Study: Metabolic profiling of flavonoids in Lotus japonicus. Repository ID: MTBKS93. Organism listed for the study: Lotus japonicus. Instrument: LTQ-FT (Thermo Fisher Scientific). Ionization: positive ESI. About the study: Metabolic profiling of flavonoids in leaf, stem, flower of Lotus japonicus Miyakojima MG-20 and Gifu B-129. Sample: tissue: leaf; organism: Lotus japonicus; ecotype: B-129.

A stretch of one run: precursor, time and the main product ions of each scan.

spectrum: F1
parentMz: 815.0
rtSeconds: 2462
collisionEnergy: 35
mz: [804.7, 798.5, 798.1, 797.3, 797.0, 796.3, 795.0, 792.8, 769.1, 767.2, 738.2, 619.1, 617.1, 616.9, 535.8, 535.6, 534.0, 533.7, 532.0, 457.5, 457.1, 455.8, 455.5, 441.9, 440.9, 440.0, 438.9, 437.9, 347.8, 345.9, 343.9, 343.6, 341.8, 340.0, 243.9, 242.0]
intensity: [4, 3, 4, 4, 4, 4, 5, 3, 4, 3, 4, 5, 4, 4, 6, 4, 12, 7, 12, 6, 4, 5, 4, 29, 9, 100, 16, 83, 5, 15, 17, 5, 4, 4, 4, 12]

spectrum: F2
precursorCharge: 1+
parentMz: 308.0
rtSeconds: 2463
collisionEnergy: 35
mz: [281.0, 280.8, 279.9, 266.9, 265.9, 245.0, 243.9, 237.9, 222.8, 215.9, 209.0, 208.7, 208.1, 207.9, 202.9, 201.9, 180.0, 176.9, 174.9]
intensity: [10, 10, 100, 8, 61, 30, 88, 5, 4, 3, 12, 5, 9, 9, 5, 33, 5, 14, 16]

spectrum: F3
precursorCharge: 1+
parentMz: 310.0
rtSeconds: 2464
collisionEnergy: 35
mz: [282.9, 282.0, 281.0, 268.9, 267.8, 266.8, 247.0, 246.0, 245.0, 243.9, 239.9, 224.8, 211.0, 210.0, 209.0, 208.0, 204.9, 203.9, 202.9, 201.8, 180.0, 177.0, 175.2, 174.9]
intensity: [12, 100, 18, 4, 58, 10, 19, 63, 18, 32, 4, 4, 5, 4, 6, 4, 3, 25, 7, 13, 4, 22, 3, 5]

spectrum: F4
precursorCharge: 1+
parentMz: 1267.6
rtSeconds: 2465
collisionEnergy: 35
mz: [1247.6, 1246.8, 1221.2, 1218.5, 1208.5, 1191.9, 1186.7, 1120.9, 1120.0, 1084.3, 1055.4, 1035.6, 942.7, 810.4, 796.8, 796.2, 781.2, 778.9, 778.5, 778.3, 766.8, 672.1, 617.0, 616.8, 616.5, 616.2, 605.0, 599.5, 599.1, 598.9, 587.1, 581.2, 441.4, 441.1, 423.3, 405.0]
intensity: [19, 16, 20, 26, 24, 25, 29, 100, 14, 55, 31, 27, 16, 22, 21, 16, 21, 20, 26, 15, 22, 15, 32, 38, 39, 27, 22, 19, 98, 66, 23, 47, 16, 52, 73, 22]

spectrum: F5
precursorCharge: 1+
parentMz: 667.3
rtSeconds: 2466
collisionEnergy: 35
mz: [649.1, 648.1, 636.2, 635.2, 618.1, 617.1, 511.1, 510.1, 495.9, 478.1, 453.1, 452.1]
intensity: [7, 14, 34, 100, 4, 8, 6, 22, 6, 4, 3, 14]

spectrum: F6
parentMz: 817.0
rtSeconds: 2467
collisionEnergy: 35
mz: [801.2, 800.8, 800.1, 799.1, 772.3, 689.3, 679.7, 623.1, 621.0, 618.9, 617.1, 616.9, 535.9, 534.9, 533.9, 533.7, 531.9, 508.3, 508.0, 459.4, 457.6, 457.3, 443.8, 441.9, 440.9, 439.9, 438.9, 437.9, 395.1, 347.7, 345.9, 343.9, 339.0, 310.0, 243.9, 242.0]
intensity: [8, 4, 23, 15, 7, 4, 5, 4, 5, 6, 5, 5, 6, 5, 14, 10, 9, 4, 4, 5, 5, 6, 5, 35, 17, 100, 10, 49, 8, 7, 17, 17, 5, 5, 5, 12]

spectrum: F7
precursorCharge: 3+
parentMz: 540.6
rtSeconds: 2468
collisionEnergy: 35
mz: [737.7, 737.2, 736.8, 736.2, 680.2, 679.7, 626.3, 583.1, 525.5, 509.8, 509.6, 498.1, 497.7, 491.5, 491.1, 291.0]
intensity: [8, 34, 79, 100, 4, 6, 3, 3, 13, 10, 13, 3, 6, 14, 7, 3]

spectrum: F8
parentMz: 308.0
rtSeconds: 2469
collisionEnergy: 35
mz: [280.9, 280.0, 266.8, 265.8, 244.9, 244.0, 215.9, 209.0, 208.0, 201.8, 194.8, 180.0, 176.9, 175.0]
intensity: [15, 100, 7, 63, 29, 85, 4, 15, 9, 32, 3, 3, 11, 14]

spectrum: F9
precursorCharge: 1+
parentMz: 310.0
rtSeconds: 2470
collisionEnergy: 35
mz: [291.0, 282.9, 281.9, 281.0, 268.8, 267.8, 266.8, 247.0, 246.0, 244.9, 243.9, 240.0, 211.1, 210.9, 210.1, 209.0, 208.0, 204.8, 203.9, 202.8, 201.9, 178.0, 177.0, 174.9]
intensity: [3, 16, 100, 14, 8, 54, 11, 18, 71, 19, 33, 3, 4, 4, 7, 8, 7, 3, 26, 4, 12, 3, 21, 4]

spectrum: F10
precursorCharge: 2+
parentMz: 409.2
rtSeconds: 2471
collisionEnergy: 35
mz: [706.3, 691.2, 690.2, 689.1, 688.2, 687.9, 687.1, 671.3, 576.0, 401.3, 400.5, 400.1, 396.1, 395.6, 395.1, 392.1, 390.2, 387.6, 387.1, 386.7, 386.0, 368.0, 366.8, 354.6, 354.0, 353.5, 345.7, 345.0, 341.8, 332.0, 331.6, 331.1, 129.9, 129.0]
intensity: [8, 3, 11, 29, 3, 3, 5, 3, 3, 3, 13, 19, 6, 22, 40, 11, 6, 14, 58, 100, 16, 4, 4, 7, 14, 38, 9, 9, 4, 8, 19, 64, 4, 6]

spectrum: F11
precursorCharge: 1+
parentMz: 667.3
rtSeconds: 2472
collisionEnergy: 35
mz: [649.1, 648.1, 636.2, 635.1, 618.1, 617.1, 591.1, 511.1, 510.1, 495.9, 478.1, 453.2, 452.1]
intensity: [4, 11, 32, 100, 4, 9, 3, 7, 21, 5, 6, 5, 14]

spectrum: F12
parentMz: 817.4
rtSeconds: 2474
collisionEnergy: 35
mz: [801.2, 800.2, 799.2, 790.3, 789.2, 782.3, 773.2, 772.3, 748.3, 748.1, 689.3, 689.0, 687.2, 687.0, 661.3, 636.4, 620.1, 619.1, 618.1, 593.0, 533.8, 508.2, 457.4, 441.9, 441.0, 440.7, 439.9, 439.2, 438.9, 437.8, 396.0, 395.1, 390.1, 347.8, 345.8, 300.0]
intensity: [33, 100, 48, 13, 14, 12, 9, 27, 18, 12, 9, 8, 9, 10, 9, 10, 9, 9, 9, 8, 14, 14, 10, 52, 21, 14, 81, 13, 22, 18, 8, 26, 9, 9, 26, 11]

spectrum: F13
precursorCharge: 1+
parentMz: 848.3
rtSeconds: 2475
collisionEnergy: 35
mz: [838.1, 834.3, 831.2, 830.9, 830.3, 829.8, 829.4, 829.1, 828.8, 796.8, 782.9, 772.8, 772.2, 703.0, 701.2, 699.8, 685.2, 649.0, 648.7, 618.8, 618.5, 601.2, 601.0, 600.8, 580.3, 487.1, 486.7, 469.0, 468.7, 457.1, 456.9, 456.6, 415.2, 379.0, 355.1, 354.9]
intensity: [39, 27, 32, 26, 63, 92, 84, 79, 28, 39, 43, 42, 53, 32, 69, 28, 25, 29, 41, 43, 26, 35, 26, 25, 28, 53, 100, 53, 48, 30, 65, 45, 26, 25, 26, 33]

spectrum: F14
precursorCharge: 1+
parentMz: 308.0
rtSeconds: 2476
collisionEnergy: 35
mz: [280.9, 279.9, 267.8, 267.0, 266.8, 265.9, 246.0, 245.0, 244.0, 222.9, 215.9, 210.0, 208.9, 207.9, 202.9, 201.9, 180.0, 177.0, 174.8]
intensity: [15, 100, 3, 4, 6, 64, 6, 22, 83, 5, 3, 3, 10, 7, 4, 33, 6, 18, 11]

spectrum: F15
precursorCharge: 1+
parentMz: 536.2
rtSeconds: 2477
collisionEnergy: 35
mz: [519.8, 518.8, 501.0, 483.0, 427.0, 342.9, 325.1]
intensity: [3, 100, 42, 8, 3, 35, 12]

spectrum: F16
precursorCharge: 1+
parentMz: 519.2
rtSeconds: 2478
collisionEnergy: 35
mz: [501.0, 483.1, 427.0, 409.1, 389.3, 367.0, 342.9, 325.1, 307.0, 281.1, 268.8, 251.0, 233.0, 215.0]
intensity: [96, 41, 13, 5, 3, 3, 94, 100, 6, 4, 3, 18, 8, 4]

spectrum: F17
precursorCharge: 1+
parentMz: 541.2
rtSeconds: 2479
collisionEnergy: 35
mz: [525.9, 525.6, 525.3, 524.2, 523.1, 509.7, 509.4, 508.3, 505.1, 491.4, 482.1, 481.2, 481.0, 480.1, 479.1, 461.2, 424.1, 408.2, 407.1, 366.1, 365.1, 347.1, 303.1, 291.0, 273.0]
intensity: [5, 5, 5, 10, 23, 7, 5, 3, 4, 7, 5, 14, 15, 11, 49, 7, 4, 3, 11, 21, 100, 4, 7, 9, 6]

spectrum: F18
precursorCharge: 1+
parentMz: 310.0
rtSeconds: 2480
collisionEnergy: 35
mz: [282.9, 281.8, 281.0, 280.8, 268.9, 267.9, 266.8, 266.6, 246.9, 246.0, 245.0, 244.0, 239.9, 224.8, 209.9, 209.0, 208.0, 203.9, 201.9, 180.0, 176.9, 174.9]
intensity: [8, 100, 13, 13, 6, 59, 8, 3, 16, 65, 18, 31, 4, 4, 4, 8, 6, 26, 12, 4, 17, 5]

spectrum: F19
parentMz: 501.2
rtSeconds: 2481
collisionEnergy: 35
mz: [483.0, 465.0, 447.0, 408.9, 342.9, 325.1, 308.1, 307.9, 307.1, 289.1, 251.0, 233.0, 215.0, 207.1, 205.1, 190.9, 187.0, 173.0, 145.0]
intensity: [100, 14, 3, 14, 8, 32, 5, 4, 35, 6, 24, 26, 18, 4, 7, 3, 14, 4, 5]

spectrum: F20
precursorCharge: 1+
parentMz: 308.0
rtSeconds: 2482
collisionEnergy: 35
mz: [281.9, 280.9, 279.9, 266.8, 265.8, 246.0, 245.0, 243.9, 237.9, 222.9, 215.9, 209.0, 208.0, 207.8, 201.9, 180.0, 176.9, 174.9]
intensity: [3, 12, 93, 8, 80, 3, 32, 100, 7, 4, 5, 14, 7, 7, 41, 4, 16, 10]

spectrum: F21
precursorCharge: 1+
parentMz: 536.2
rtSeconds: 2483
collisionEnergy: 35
mz: [519.8, 519.6, 518.7, 501.0, 483.1, 342.9, 325.1]
intensity: [4, 4, 100, 41, 6, 35, 16]

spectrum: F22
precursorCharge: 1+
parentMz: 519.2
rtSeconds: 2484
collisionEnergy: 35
mz: [501.0, 500.1, 483.1, 465.1, 427.2, 426.9, 408.9, 343.0, 325.1, 307.0, 251.0, 233.0, 215.0]
intensity: [100, 4, 35, 3, 7, 9, 4, 85, 94, 3, 13, 6, 4]

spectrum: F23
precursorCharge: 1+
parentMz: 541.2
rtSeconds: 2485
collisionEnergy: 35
mz: [525.8, 525.4, 524.1, 523.1, 509.8, 509.5, 505.0, 491.2, 481.0, 480.1, 479.1, 461.2, 461.0, 424.1, 407.1, 366.2, 366.0, 365.2, 303.1, 291.0, 273.0]
intensity: [4, 4, 6, 20, 3, 3, 5, 5, 10, 9, 40, 3, 3, 4, 13, 19, 15, 100, 6, 6, 4]

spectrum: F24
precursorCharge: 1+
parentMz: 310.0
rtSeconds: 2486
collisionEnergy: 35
mz: [282.9, 281.9, 280.9, 268.8, 267.8, 266.7, 247.0, 246.0, 244.9, 243.9, 239.9, 224.9, 210.9, 210.0, 209.0, 208.0, 203.9, 202.9, 201.8, 179.9, 177.0, 174.9]
intensity: [14, 100, 13, 5, 50, 6, 12, 61, 16, 28, 4, 3, 5, 5, 9, 6, 20, 4, 12, 4, 24, 6]

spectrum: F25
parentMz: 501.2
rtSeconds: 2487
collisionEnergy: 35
mz: [484.3, 483.1, 482.3, 469.0, 465.0, 458.9, 457.1, 456.1, 455.1, 426.2, 425.1, 413.5, 413.3, 412.9, 409.0, 384.2, 342.9, 342.7, 325.0, 308.2, 308.0, 307.1, 289.3, 289.0, 251.0, 234.0, 233.0, 216.1, 215.0, 209.1, 205.0, 187.8, 187.0, 173.0, 169.0, 159.1]
intensity: [7, 100, 6, 6, 17, 4, 4, 10, 30, 4, 6, 3, 3, 6, 12, 3, 12, 7, 27, 5, 5, 40, 4, 8, 26, 3, 22, 3, 22, 4, 8, 4, 12, 3, 4, 3]

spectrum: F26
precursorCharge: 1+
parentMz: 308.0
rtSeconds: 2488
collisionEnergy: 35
mz: [280.9, 279.9, 266.9, 265.9, 245.9, 245.0, 244.0, 237.9, 209.0, 208.0, 202.8, 201.9, 180.0, 176.9, 174.9]
intensity: [11, 99, 7, 62, 3, 27, 100, 4, 11, 10, 4, 31, 4, 12, 14]

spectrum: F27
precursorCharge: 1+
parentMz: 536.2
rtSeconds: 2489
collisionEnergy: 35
mz: [519.9, 518.8, 501.0, 483.1, 343.0, 325.0]
intensity: [4, 100, 61, 5, 48, 21]

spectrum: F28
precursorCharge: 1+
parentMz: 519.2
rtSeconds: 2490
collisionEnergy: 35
mz: [509.6, 508.5, 502.8, 501.9, 501.0, 500.2, 499.5, 488.8, 483.1, 472.1, 471.2, 470.9, 465.1, 446.1, 427.2, 427.0, 426.7, 367.1, 344.1, 342.9, 339.0, 326.2, 325.1, 309.0, 307.1, 281.0, 268.9, 251.1, 233.0, 215.2, 215.0, 209.1, 205.0, 204.9]
intensity: [4, 3, 6, 8, 94, 10, 3, 6, 36, 3, 3, 4, 5, 4, 7, 6, 7, 7, 5, 100, 3, 4, 92, 4, 7, 9, 4, 25, 11, 5, 5, 3, 5, 5]

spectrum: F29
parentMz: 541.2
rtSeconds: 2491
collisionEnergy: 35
mz: [529.6, 526.1, 525.9, 525.7, 525.4, 524.1, 523.1, 510.4, 510.1, 509.9, 509.6, 509.3, 505.1, 504.1, 498.0, 497.6, 492.1, 491.3, 491.0, 483.4, 482.0, 481.1, 480.2, 479.3, 479.0, 467.9, 461.1, 408.1, 407.1, 385.1, 385.0, 366.3, 366.1, 365.1, 303.0, 291.0]
intensity: [6, 7, 5, 6, 13, 11, 22, 4, 19, 18, 11, 9, 7, 5, 18, 11, 6, 26, 13, 5, 6, 6, 9, 18, 28, 4, 5, 5, 11, 4, 6, 12, 13, 100, 5, 7]

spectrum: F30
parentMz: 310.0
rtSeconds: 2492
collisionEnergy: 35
mz: [282.9, 281.9, 281.0, 268.8, 267.9, 266.9, 253.0, 247.0, 246.0, 245.0, 244.0, 239.9, 225.0, 224.8, 218.0, 211.1, 210.9, 210.0, 208.9, 208.0, 203.9, 203.0, 201.9, 180.1, 177.9, 176.9, 174.9]
intensity: [14, 100, 13, 7, 93, 10, 5, 22, 78, 31, 34, 6, 4, 3, 3, 3, 4, 7, 10, 8, 31, 6, 15, 4, 5, 33, 7]

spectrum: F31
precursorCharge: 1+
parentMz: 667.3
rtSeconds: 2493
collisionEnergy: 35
mz: [649.2, 648.1, 636.1, 635.2, 634.3, 634.1, 631.1, 618.1, 617.8, 617.2, 616.9, 616.2, 607.1, 591.1, 511.1, 510.1, 496.1, 495.8, 478.3, 478.0, 453.2, 452.3, 452.1, 401.1]
intensity: [4, 6, 34, 100, 3, 4, 6, 6, 3, 10, 7, 4, 3, 5, 16, 57, 7, 7, 9, 9, 6, 16, 18, 3]

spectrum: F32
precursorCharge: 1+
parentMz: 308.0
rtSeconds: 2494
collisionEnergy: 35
mz: [280.9, 279.9, 266.9, 265.9, 245.0, 244.0, 222.8, 215.9, 209.2, 208.9, 208.7, 208.0, 201.9, 177.0, 174.9]
intensity: [12, 100, 5, 62, 25, 89, 3, 4, 6, 7, 3, 8, 42, 19, 9]

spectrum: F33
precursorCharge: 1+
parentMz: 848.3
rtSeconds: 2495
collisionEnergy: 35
mz: [837.8, 834.5, 833.4, 830.8, 830.4, 830.0, 829.7, 829.2, 815.3, 804.2, 804.0, 802.4, 801.9, 798.0, 772.4, 758.2, 673.2, 672.4, 672.1, 671.3, 671.1, 648.8, 648.5, 628.5, 628.2, 618.9, 486.9, 486.4, 468.8, 457.2, 456.8, 456.5, 456.2, 450.6, 421.0, 355.0]
intensity: [26, 25, 26, 29, 48, 48, 100, 70, 27, 24, 27, 26, 38, 34, 30, 26, 24, 28, 24, 33, 28, 30, 40, 34, 47, 33, 90, 27, 58, 25, 50, 37, 31, 27, 25, 44]

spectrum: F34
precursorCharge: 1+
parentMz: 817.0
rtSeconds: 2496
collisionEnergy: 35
mz: [786.3, 722.6, 620.9, 619.0, 617.1, 535.9, 533.9, 531.9, 459.5, 457.4, 457.1, 443.8, 442.8, 441.9, 440.9, 439.9, 438.9, 437.9, 347.9, 345.9, 343.9, 339.1, 338.9, 243.9, 241.9]
intensity: [7, 4, 3, 6, 3, 5, 12, 6, 3, 5, 4, 4, 4, 45, 19, 100, 10, 34, 7, 23, 10, 4, 3, 4, 8]

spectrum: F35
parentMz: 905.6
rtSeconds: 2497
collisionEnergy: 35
mz: [890.8, 890.4, 889.8, 889.5, 889.1, 888.8, 888.5, 888.0]
intensity: [44, 39, 100, 26, 54, 23, 90, 55]

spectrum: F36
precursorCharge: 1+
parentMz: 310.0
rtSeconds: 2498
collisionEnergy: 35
mz: [291.0, 282.9, 281.9, 280.9, 268.9, 267.8, 266.8, 246.9, 245.9, 244.9, 243.9, 240.0, 210.9, 210.0, 209.0, 208.0, 207.8, 203.9, 202.9, 201.9, 176.9, 175.0]
intensity: [3, 11, 100, 9, 5, 51, 10, 16, 49, 21, 28, 4, 6, 5, 8, 4, 4, 17, 4, 13, 20, 5]

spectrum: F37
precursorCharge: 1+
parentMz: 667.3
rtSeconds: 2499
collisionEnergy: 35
mz: [650.1, 649.0, 648.2, 648.0, 636.1, 635.1, 632.2, 631.3, 631.0, 618.2, 617.9, 617.1, 511.1, 510.1, 496.0, 495.8, 479.1, 478.1, 453.1, 452.1, 401.0]
intensity: [3, 4, 5, 4, 32, 100, 3, 5, 5, 4, 3, 12, 20, 80, 8, 7, 5, 13, 4, 17, 4]

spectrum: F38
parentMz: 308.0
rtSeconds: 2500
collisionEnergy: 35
mz: [280.9, 280.0, 266.9, 265.9, 246.1, 245.0, 244.0, 237.9, 208.9, 208.0, 201.9, 179.9, 176.9, 174.9]
intensity: [12, 100, 5, 57, 3, 24, 78, 4, 12, 8, 27, 4, 19, 7]

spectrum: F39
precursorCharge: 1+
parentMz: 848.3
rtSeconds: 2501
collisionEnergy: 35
mz: [830.9, 830.3, 829.8, 829.4, 829.2, 829.0, 826.5, 805.4, 800.4, 795.0, 772.4, 761.8, 673.0, 672.2, 671.3, 671.1, 650.5, 648.8, 631.1, 630.8, 628.3, 618.9, 618.6, 601.0, 600.8, 486.8, 468.9, 456.8, 456.4, 450.9, 438.9, 424.3, 421.1, 355.0, 309.0, 293.0]
intensity: [33, 49, 100, 78, 53, 55, 22, 20, 26, 24, 26, 24, 21, 59, 25, 21, 22, 36, 28, 25, 30, 31, 36, 33, 30, 94, 64, 54, 36, 25, 25, 27, 35, 38, 23, 38]

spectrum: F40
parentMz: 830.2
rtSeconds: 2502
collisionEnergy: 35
mz: [817.1, 816.8, 816.0, 815.4, 814.8, 814.6, 814.1, 808.3, 797.7, 789.3, 583.3]
intensity: [23, 20, 100, 36, 31, 28, 19, 43, 29, 19, 20]
